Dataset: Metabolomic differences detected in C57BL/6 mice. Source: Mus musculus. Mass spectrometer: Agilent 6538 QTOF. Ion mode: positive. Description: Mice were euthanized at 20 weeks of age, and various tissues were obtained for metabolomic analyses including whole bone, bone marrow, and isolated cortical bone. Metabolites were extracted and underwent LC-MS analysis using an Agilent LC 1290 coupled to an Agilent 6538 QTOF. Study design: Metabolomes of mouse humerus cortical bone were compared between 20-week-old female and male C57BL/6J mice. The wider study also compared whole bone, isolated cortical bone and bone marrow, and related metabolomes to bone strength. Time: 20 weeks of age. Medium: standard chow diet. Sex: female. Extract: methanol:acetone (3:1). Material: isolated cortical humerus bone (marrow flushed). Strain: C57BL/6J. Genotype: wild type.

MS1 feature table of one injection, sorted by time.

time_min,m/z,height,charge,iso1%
6.13,767.561,8.0e3,-,-
6.13,838.502,7.2e3,-,-
6.13,407.744,5.6e3,-,-
6.13,902.511,4.5e3,1,54
6.13,898.471,4.0e3,1,71
6.13,716.553,3.1e3,-,-
6.13,546.271,2.6e3,-,-
6.13,912.426,2.2e3,-,-
6.13,896.457,2.2e3,1,72
6.13,176.099,2.2e3,-,-
6.13,883.504,2.2e3,-,-
6.13,574.307,2.0e3,-,-
6.13,1162.333,2.0e3,-,-
6.13,1198.321,1.6e3,-,-
6.13,916.452,1.6e3,-,-
6.16,770.049,3.9e3,-,-
6.16,857.491,3.1e3,-,-
6.16,401.762,2.4e3,-,-
6.16,1495.129,2.3e3,-,-
6.16,400.758,1.9e3,-,-
6.16,476.307,1.7e3,-,-
6.16,958.435,1.5e3,-,-
6.18,395.215,6.2e3,-,-
6.18,740.545,5.2e3,1,53
6.18,876.496,4.8e3,1,58
6.18,137.962,3.6e3,-,-
6.18,858.491,2.7e3,-,-
6.18,875.485,2.7e3,-,-
6.18,930.412,1.6e3,-,-
6.18,944.468,1.4e3,-,-
6.20,570.272,9.7e3,1,37
6.20,704.511,5.7e3,1,49
6.20,464.345,4.5e3,-,-
6.20,872.458,3.9e3,1,65
6.20,357.241,2.9e3,-,-
6.20,167.152,2.8e3,-,-
6.20,394.745,2.4e3,-,-
6.20,387.749,1.9e3,-,-
6.20,525.293,1.6e3,-,-
6.22,388.756,4.7e3,-,-
6.22,714.534,3.4e3,-,-
6.22,450.289,2.3e3,-,-
6.25,126.089,4.2e3,-,-
6.25,256.261,1.5e3,-,-
6.27,198.081,3.8e3,-,-
6.27,236.038,2.9e3,-,-
6.29,546.279,1.1e4,2,45
6.29,139.104,9.0e3,-,-
6.29,548.288,7.3e3,1,35
6.29,535.811,4.8e3,2,42
6.29,180.899,4.7e3,-,-
6.29,441.309,4.1e3,-,-
6.29,592.256,3.3e3,-,-
6.29,881.603,2.2e3,1,67
6.29,567.269,1.5e3,-,-
6.29,1053.584,1.5e3,-,-
6.31,427.788,5.4e3,-,-
6.31,341.299,2.6e3,-,-
6.31,522.276,2.4e3,-,-
6.31,464.308,2.2e3,-,-
6.31,554.265,1.6e3,-,-
6.31,879.582,1.5e3,-,-
6.31,468.341,1.5e3,-,-
6.34,839.591,3.9e3,-,-
6.34,875.558,3.6e3,1,61
6.34,112.895,3.4e3,-,-
6.34,104.954,2.4e3,-,-
6.34,154.056,2.1e3,-,-
6.36,126.961,7.8e3,-,-
6.36,790.547,2.7e3,1,52
6.36,197.920,2.0e3,-,-
6.36,254.144,1.9e3,-,-
6.36,794.600,1.6e3,-,-
6.36,153.120,1.6e3,-,-
6.36,520.260,1.4e3,-,-
6.38,111.940,6.7e3,-,-
6.38,498.278,3.1e3,1,32
6.38,128.960,3.0e3,-,-
6.38,154.903,2.4e3,-,-
6.38,645.292,2.0e3,-,-
6.38,208.112,1.8e3,-,-
6.38,144.045,1.7e3,-,-
6.38,254.821,1.6e3,-,-
6.41,135.923,7.9e3,-,-
6.41,825.541,2.6e3,-,-
6.41,643.279,2.3e3,-,-
6.41,256.818,1.9e3,-,-
6.41,129.098,1.7e3,-,-
6.41,182.958,1.7e3,-,-
6.41,851.553,1.6e3,-,-
6.43,482.322,1.9e3,-,-
6.45,623.308,5.6e3,1,28
6.45,512.326,1.8e3,1,39
6.45,275.061,1.8e3,-,-
6.45,471.129,1.4e3,-,-
6.45,752.547,1.4e3,-,-
6.45,397.250,1.4e3,-,-
6.45,443.261,1.4e3,-,-
6.47,332.015,5.4e3,-,-
6.47,178.038,5.0e3,-,-
6.47,195.924,4.8e3,-,-
6.47,290.031,4.6e3,-,-
6.47,120.907,4.6e3,-,-
6.47,208.082,4.6e3,-,-
6.47,171.018,4.5e3,-,-
6.47,214.981,3.3e3,-,-
6.47,245.182,2.8e3,-,-
6.47,347.988,2.7e3,-,-
6.47,515.092,2.2e3,-,-
6.47,341.967,2.2e3,-,-
6.47,153.008,2.1e3,-,-
6.47,334.007,2.0e3,-,-
6.50,126.023,6.2e3,-,-
6.50,288.003,5.8e3,-,-
6.50,284.009,5.4e3,-,-
6.50,503.141,4.3e3,-,-
6.50,394.013,3.4e3,-,-
6.50,345.967,3.1e3,-,-
6.50,192.121,2.9e3,-,-
6.50,372.030,2.5e3,-,-
6.50,254.067,2.0e3,-,-
6.50,292.012,1.9e3,-,-
6.52,568.289,8.3e3,2,49
6.52,141.933,2.7e3,-,-
6.52,226.158,2.7e3,-,-
6.52,114.088,2.1e3,-,-
6.52,229.149,1.3e3,-,-
6.54,111.940,7.5e3,-,-
6.54,147.087,6.2e3,-,-
6.54,557.825,5.3e3,-,-
6.54,200.118,4.0e3,-,-
6.54,1042.762,2.6e3,1,72
6.54,146.014,2.0e3,-,-
6.54,549.307,2.0e3,-,-
6.54,266.091,1.9e3,-,-
6.54,1097.609,1.7e3,-,-
6.56,851.630,7.3e3,1,52
6.56,399.847,7.0e3,2,35
6.56,437.299,4.9e3,-,-
6.56,397.326,4.7e3,-,-
6.56,893.610,4.3e3,1,64
6.56,425.296,3.7e3,2,48
6.56,853.645,3.6e3,1,47
6.56,715.566,3.4e3,1,42
6.56,903.563,3.1e3,-,-
6.56,955.613,2.9e3,1,46
6.56,905.572,2.8e3,-,-
6.56,907.572,2.6e3,-,-
6.56,918.617,2.0e3,1,87
6.56,920.630,2.0e3,1,68
6.56,963.527,1.4e3,-,-
6.59,433.294,7.4e3,2,61
6.59,799.657,6.9e3,1,51
6.59,406.334,6.2e3,2,34
6.59,849.616,5.6e3,1,50
6.59,422.296,3.9e3,-,-
6.59,823.654,3.5e3,-,-
6.59,953.591,3.1e3,1,50
6.59,687.537,3.0e3,-,-
6.59,891.598,2.9e3,1,68
6.59,865.642,2.7e3,1,56
6.59,909.583,2.2e3,-,-
6.59,355.279,2.0e3,-,-
6.59,673.520,2.0e3,-,-
6.59,821.639,1.6e3,-,-
6.59,915.600,1.5e3,-,-
6.61,783.629,8.2e3,1,54
6.61,149.021,4.7e3,-,-
6.61,467.355,4.2e3,1,38
6.61,773.643,2.9e3,-,-
6.61,438.289,2.4e3,-,-
6.61,423.290,2.2e3,-,-
6.61,151.126,2.2e3,-,-
6.61,758.368,1.5e3,-,-
6.61,225.985,1.4e3,-,-
6.63,210.013,5.8e3,-,-
6.63,217.097,4.7e3,-,-
6.63,353.295,4.7e3,-,-
6.63,757.612,3.5e3,-,-
6.63,421.289,2.7e3,-,-
6.63,584.318,2.0e3,-,-
6.63,254.144,1.8e3,-,-
6.63,188.031,1.5e3,-,-
6.63,790.557,1.4e3,-,-
6.66,729.579,9.8e3,-,-
6.66,357.800,6.6e3,-,-
6.66,394.261,5.9e3,-,-
6.66,393.261,3.8e3,-,-
6.66,454.839,3.5e3,-,-
6.66,873.532,1.4e3,-,-
6.68,717.577,6.8e3,1,62
6.68,453.838,4.5e3,2,55
6.68,906.670,2.6e3,-,-
6.68,126.089,2.5e3,-,-
6.68,226.152,2.5e3,-,-
6.68,337.097,1.8e3,-,-
6.68,792.543,1.7e3,-,-
6.70,783.503,9.1e3,1,49
6.70,845.506,6.8e3,1,44
6.70,447.327,6.6e3,1,26
6.70,795.463,6.3e3,1,58
6.70,399.756,6.3e3,-,-
6.70,381.746,6.2e3,2,55
6.70,372.238,5.5e3,2,60
6.70,723.533,5.0e3,-,-
6.70,726.052,4.9e3,-,-
6.70,731.027,4.8e3,-,-
6.70,805.490,4.8e3,-,-
6.70,366.137,4.6e3,-,-
6.70,823.524,4.2e3,-,-
6.70,402.257,4.0e3,-,-
6.70,344.158,3.9e3,-,-
6.70,242.126,3.5e3,-,-
6.70,256.261,3.3e3,-,-
6.70,428.234,3.2e3,-,-
6.70,465.335,3.2e3,-,-
6.70,841.465,2.6e3,1,64
6.70,844.488,2.3e3,-,-
6.70,826.491,2.3e3,-,-
6.70,430.230,2.1e3,-,-
6.70,853.425,1.7e3,-,-
6.70,368.163,1.5e3,-,-
6.72,401.762,6.6e3,-,-
6.72,265.269,5.7e3,-,-
6.72,286.117,5.1e3,-,-
6.72,429.235,4.0e3,-,-
6.72,747.594,4.0e3,1,41
6.72,711.534,3.3e3,-,-
6.72,782.559,3.0e3,-,-
6.72,342.270,2.0e3,-,-
6.72,358.136,1.6e3,-,-
6.72,861.514,1.6e3,-,-
6.72,804.493,1.5e3,-,-
6.72,869.494,1.4e3,-,-
6.75,675.534,7.4e3,1,44
6.75,579.838,4.3e3,-,-
6.75,590.801,3.2e3,-,-
6.75,161.101,1.5e3,-,-
6.77,308.102,7.9e3,1,18
6.77,142.945,4.6e3,-,-
6.77,760.572,4.2e3,-,-
6.77,221.030,3.8e3,-,-
6.77,107.965,3.4e3,-,-
6.77,198.968,2.8e3,-,-
6.77,193.928,2.8e3,-,-
6.77,834.589,1.8e3,-,-
6.77,190.875,1.5e3,-,-
6.77,666.471,1.5e3,-,-
6.79,508.366,7.8e3,-,-
6.79,278.074,6.2e3,-,-
6.79,298.076,3.8e3,-,-
6.79,200.079,3.8e3,-,-
6.79,324.072,2.7e3,-,-
6.79,183.052,2.4e3,-,-
6.79,247.108,1.7e3,-,-
6.81,276.094,8.2e3,-,-
6.81,118.907,4.9e3,-,-
6.81,195.929,3.7e3,-,-
6.81,193.923,3.2e3,-,-
6.81,530.351,1.9e3,-,-
6.81,188.876,1.7e3,-,-
6.84,528.334,2.6e3,-,-
6.84,225.128,2.4e3,-,-
6.84,211.012,1.9e3,-,-
6.84,161.106,1.9e3,-,-
6.86,158.127,4.0e3,-,-
6.88,660.228,3.5e3,-,-
6.88,223.030,3.2e3,-,-
6.91,550.375,6.7e3,-,-
6.91,245.013,6.6e3,-,-
6.91,311.628,6.5e3,2,53
6.91,139.104,5.4e3,-,-
6.91,648.273,5.2e3,1,48
6.91,658.299,4.4e3,-,-
6.91,552.392,4.3e3,-,-
6.91,675.290,2.8e3,-,-
6.91,710.273,2.7e3,-,-
6.91,104.954,2.5e3,-,-
6.91,303.643,2.4e3,-,-
6.91,180.904,2.3e3,-,-
6.91,383.161,2.0e3,-,-
6.91,531.240,2.0e3,-,-
6.91,313.627,1.9e3,-,-
6.91,129.098,1.8e3,-,-
6.93,1157.642,7.5e3,1,72
6.93,312.630,6.3e3,-,-
6.93,137.962,6.2e3,-,-
6.93,622.249,5.3e3,-,-
6.93,1135.660,5.1e3,1,84
6.93,614.448,4.3e3,-,-
6.93,339.195,3.6e3,-,-
6.93,1133.644,3.4e3,1,82
6.93,295.655,2.6e3,-,-
6.93,595.290,2.3e3,-,-
6.93,466.326,2.1e3,-,-
6.93,720.225,1.8e3,-,-
6.93,359.078,1.8e3,-,-
6.93,722.224,1.7e3,-,-
6.93,609.295,1.7e3,-,-
6.93,337.091,1.7e3,-,-
6.93,127.959,1.4e3,-,-
6.95,1091.688,9.2e3,1,59
6.95,563.325,9.2e3,-,-
6.95,1067.689,8.3e3,-,-
6.95,612.312,7.4e3,2,47
6.95,1089.676,6.9e3,1,61
6.95,582.285,6.8e3,-,-
6.95,1085.640,6.6e3,1,63
6.95,290.647,5.8e3,-,-
6.95,1111.657,5.6e3,1,64
6.95,574.307,5.2e3,-,-
6.95,601.850,3.6e3,-,-
6.95,631.321,3.1e3,-,-
6.95,622.258,3.0e3,-,-
6.95,110.941,2.2e3,-,-
6.95,289.155,2.0e3,-,-
6.95,663.252,1.9e3,-,-
6.97,1063.659,5.6e3,1,57
6.97,561.305,5.1e3,-,-
6.97,588.428,5.0e3,-,-
6.97,192.121,2.6e3,-,-
6.97,580.281,2.2e3,-,-
6.97,197.920,2.0e3,-,-
6.97,1109.650,1.9e3,-,-
6.97,176.141,1.4e3,-,-
7.00,1019.688,9.7e3,1,64
7.00,586.413,8.3e3,-,-
7.00,1061.641,3.6e3,1,59
7.00,357.241,2.6e3,-,-
7.00,1126.647,2.1e3,-,-
7.00,311.162,2.0e3,-,-
7.00,258.107,1.9e3,-,-
7.00,208.112,1.8e3,-,-
7.02,586.304,1.0e4,1,29
7.02,239.234,1.0e4,-,-
7.02,523.796,9.8e3,-,-
7.02,316.021,8.7e3,-,-
7.02,603.292,8.0e3,-,-
7.02,638.270,7.1e3,-,-
7.02,478.320,6.3e3,1,32
7.02,140.540,6.2e3,-,-
7.02,588.225,6.1e3,-,-
7.02,1098.616,4.5e3,-,-
7.02,217.103,4.3e3,-,-
7.02,578.273,4.2e3,-,-
7.02,585.403,4.1e3,-,-
7.02,670.446,3.9e3,-,-
7.02,718.360,2.8e3,-,-
7.02,654.290,2.5e3,-,-
7.02,730.228,2.1e3,-,-
7.02,661.247,2.0e3,-,-
7.04,596.257,8.8e3,-,-
7.04,275.632,5.5e3,-,-
7.04,459.241,4.9e3,-,-
7.04,540.296,3.7e3,-,-
7.04,315.026,3.2e3,-,-
7.04,715.427,3.0e3,-,-
7.06,1005.710,7.4e3,-,-
7.06,1051.691,6.0e3,-,-
7.09,598.263,9.0e3,-,-
7.09,600.272,8.4e3,-,-
7.09,554.347,6.4e3,-,-
7.09,602.276,4.0e3,-,-
7.09,284.156,3.7e3,-,-
7.09,186.105,3.2e3,-,-
7.09,1049.681,2.6e3,-,-
7.09,662.276,2.3e3,-,-
7.09,141.043,2.1e3,-,-
7.09,492.302,1.8e3,-,-
7.09,182.958,1.6e3,-,-
7.11,265.671,1.0e4,-,-
7.11,490.283,1.0e4,-,-
7.11,608.291,8.2e3,1,35
7.11,588.310,7.1e3,-,-
7.11,273.661,6.3e3,-,-
7.11,615.328,5.2e3,-,-
7.11,650.302,4.6e3,-,-
7.11,139.100,4.2e3,-,-
7.11,1023.662,3.6e3,-,-
7.11,471.280,3.3e3,-,-
7.11,660.264,3.3e3,-,-
7.11,1095.671,3.3e3,-,-
7.11,646.264,2.4e3,-,-
7.11,130.958,2.2e3,-,-
7.11,1110.666,2.2e3,-,-
7.11,565.308,2.2e3,-,-
7.11,649.291,2.1e3,-,-
7.11,1107.653,2.0e3,-,-
7.11,1167.603,1.9e3,-,-
7.11,157.018,1.5e3,-,-
7.13,999.667,9.4e3,1,51
7.13,727.467,8.5e3,1,47
7.13,237.987,7.5e3,-,-
7.13,128.960,5.9e3,-,-
7.13,564.291,5.4e3,-,-
7.13,977.680,5.0e3,-,-
7.13,1096.674,5.0e3,1,91
7.13,1069.653,4.0e3,-,-
7.13,506.846,3.8e3,-,-
7.13,1147.668,2.1e3,-,-
